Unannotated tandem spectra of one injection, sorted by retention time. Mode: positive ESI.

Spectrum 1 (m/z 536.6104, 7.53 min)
<mz>536.6106 284.2830 533.4653 208.1890 534.4676 256.2520 478.4968 311.2864 284.3145 283.2488 282.3045 534.6061 282.2691 226.2029 296.3224 479.4993 123.0169 262.2365 533.2975 312.2853 71.0534 237.0960 211.0727 520.4634 267.1060 299.2993 257.2502 209.1929 355.0593</mz>
<intensity>1.00 0.05 0.04 0.03 0.03 0.02 0.02 0.02 0.02 0.01 0.01 0.01 0.01 0.01 0.01 0.01 0.01 0.01 0.01 0.01 0.01 0.01 0.01 0.01 0.01 0.01 0.01 0.01 0.01</intensity>

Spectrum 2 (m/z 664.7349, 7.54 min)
<mz>664.7342 352.3871 353.3892 661.5768 551.3268 646.7241 495.2628 662.5803 217.1383 356.3824 439.2020 607.3973 662.5155 662.4675 191.0841 147.0908 215.1201 650.6476 647.7382 661.4514 375.2367 300.2741 167.0498 179.0498</mz>
<intensity>1.00 0.28 0.08 0.07 0.07 0.07 0.07 0.04 0.04 0.04 0.03 0.03 0.03 0.03 0.02 0.02 0.02 0.02 0.02 0.02 0.02 0.02 0.02 0.02</intensity>

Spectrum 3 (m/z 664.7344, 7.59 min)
<mz>664.7328 352.3859 661.5772 353.3915 495.2690 662.5760 646.7249 551.3285 552.3334 439.1959 217.1372 300.2818 356.3857 496.2596 661.4690 661.5283 310.2972 647.7296 110.0791 193.0648 157.0827 662.6586 191.0839 491.3716 662.4157 662.5287 359.0157 648.7184 81.0395 437.1908 553.3243</mz>
<intensity>1.00 0.32 0.09 0.09 0.07 0.07 0.06 0.04 0.04 0.04 0.04 0.04 0.03 0.03 0.03 0.03 0.03 0.02 0.02 0.02 0.02 0.02 0.02 0.02 0.02 0.02 0.02 0.02 0.02 0.02 0.02</intensity>

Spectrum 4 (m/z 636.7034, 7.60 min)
<mz>636.7018 324.3537 352.3857 633.5084 325.3544 634.7270 618.6982 109.0745 633.4696 634.1567 634.4503 353.3908 189.1053 184.1122 634.5263 277.1278 380.4213 619.6968 97.0718</mz>
<intensity>1.00 0.19 0.13 0.05 0.05 0.04 0.04 0.04 0.04 0.04 0.04 0.04 0.03 0.03 0.03 0.03 0.02 0.02 0.02</intensity>

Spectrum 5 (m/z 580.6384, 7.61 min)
<mz>580.6398 296.3195 324.3531 562.6293 325.3553 268.2892 578.6310 563.6302 352.3862 297.3220 328.3449 578.5462 353.3909 300.3124 410.3669 283.2529 461.2495 326.3566 210.2023 411.3576 577.4635 145.0790 578.4360 121.0764 310.3437 561.6143</mz>
<intensity>1.00 0.22 0.20 0.07 0.06 0.05 0.04 0.03 0.03 0.03 0.03 0.03 0.02 0.02 0.02 0.02 0.02 0.02 0.02 0.02 0.02 0.01 0.01 0.01 0.01 0.01</intensity>

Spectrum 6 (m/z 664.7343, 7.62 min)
<mz>664.7333 352.3875 646.7198 661.5745 662.5863 495.2699 353.3868 356.3825 551.3218 607.3951 661.4642 661.5057 109.0733 647.7261 215.1222 300.2772 439.1960 662.5282 662.4901 318.2941 217.1397</mz>
<intensity>1.00 0.31 0.08 0.08 0.07 0.05 0.05 0.05 0.05 0.05 0.05 0.04 0.03 0.03 0.03 0.03 0.02 0.02 0.02 0.02 0.02</intensity>

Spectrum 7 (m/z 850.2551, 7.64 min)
<mz>355.0613 356.0614 371.0931 299.0514 359.0204 357.0610 429.0827 223.0482 284.9981 372.0949 281.0373 445.1131 360.0204 430.0845 373.0847 225.0274 167.0336 300.0521 297.0699 341.0106 431.0820 149.0226 358.0627 361.0163 285.9985 224.0493 446.1158 415.0335 301.0475 374.0842 266.9840 73.0139 239.0762 147.0433 303.0090 302.0547</mz>
<intensity>1.00 0.41 0.38 0.34 0.30 0.21 0.19 0.18 0.15 0.14 0.12 0.11 0.11 0.11 0.09 0.09 0.09 0.07 0.07 0.07 0.07 0.07 0.06 0.06 0.06 0.05 0.04 0.04 0.04 0.04 0.03 0.03 0.03 0.03 0.03 0.02</intensity>

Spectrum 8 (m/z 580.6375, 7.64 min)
<mz>580.6374 296.3226 324.3544 268.2890 352.3855 563.6306 297.3229 325.3581 562.6261 578.6328 300.3150 410.3704 578.5877 109.0740 328.3454 95.0570 577.4031 381.3485 282.2625 577.4604 578.5401 338.3700 578.4503 282.3074 411.3512 135.0940 266.2685</mz>
<intensity>1.00 0.28 0.19 0.10 0.08 0.08 0.07 0.05 0.05 0.04 0.04 0.04 0.03 0.03 0.02 0.02 0.02 0.02 0.02 0.02 0.02 0.02 0.02 0.02 0.02 0.01 0.01</intensity>

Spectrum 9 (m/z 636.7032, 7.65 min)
<mz>636.7003 352.3835 324.3501 618.6866 634.5123 633.5273 633.4579 619.6931 325.3584 634.5585 635.1450 133.0783 338.3698 135.0912 81.0386 328.3561 357.3836 634.6988 634.3765</mz>
<intensity>1.00 0.13 0.12 0.06 0.05 0.05 0.05 0.05 0.05 0.04 0.03 0.03 0.03 0.03 0.03 0.03 0.03 0.03 0.02</intensity>

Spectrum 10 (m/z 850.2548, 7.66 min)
<mz>355.0609 359.0200 299.0502 356.0612 371.0941 429.0830 223.0469 284.9981 357.0604 297.0706 360.0208 300.0524 372.0932 445.1130 341.0085 361.0191 281.0385 225.0289 224.0488 430.0824 373.0813 431.0815 149.0215 301.0484 358.0606 167.0373 415.0262 282.0398 285.9992 266.9852 73.0138 446.1151 303.0087 298.0728 239.0802 447.1051</mz>
<intensity>1.00 0.38 0.35 0.28 0.28 0.22 0.18 0.16 0.13 0.11 0.10 0.10 0.10 0.10 0.09 0.09 0.08 0.08 0.07 0.07 0.06 0.06 0.05 0.05 0.05 0.05 0.05 0.04 0.04 0.04 0.03 0.03 0.03 0.03 0.03 0.03</intensity>

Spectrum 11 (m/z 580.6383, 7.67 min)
<mz>580.6387 296.3208 324.3528 268.2872 352.3864 297.3225 562.6260 325.3554 563.6346 578.6569 328.3516 300.3127 353.3830 578.6259 578.5199 283.2493 410.3778 269.2903 393.2137 577.5086 564.6320 560.5533 235.1146</mz>
<intensity>1.00 0.23 0.15 0.09 0.09 0.07 0.07 0.07 0.05 0.05 0.05 0.03 0.03 0.03 0.03 0.02 0.02 0.02 0.02 0.02 0.02 0.01 0.01</intensity>

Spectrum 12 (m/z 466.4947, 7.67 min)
<mz>466.4946 230.2336 424.4465 463.2626 237.0914</mz>
<intensity>1.00 0.05 0.04 0.03 0.02</intensity>

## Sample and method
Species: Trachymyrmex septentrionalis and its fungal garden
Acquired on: impact HD
Chamber: top
Latitude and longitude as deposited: 34.92 N, 79.35 W
Extract: dichloromethane:methanol 2:1
Material: fungus garden
Data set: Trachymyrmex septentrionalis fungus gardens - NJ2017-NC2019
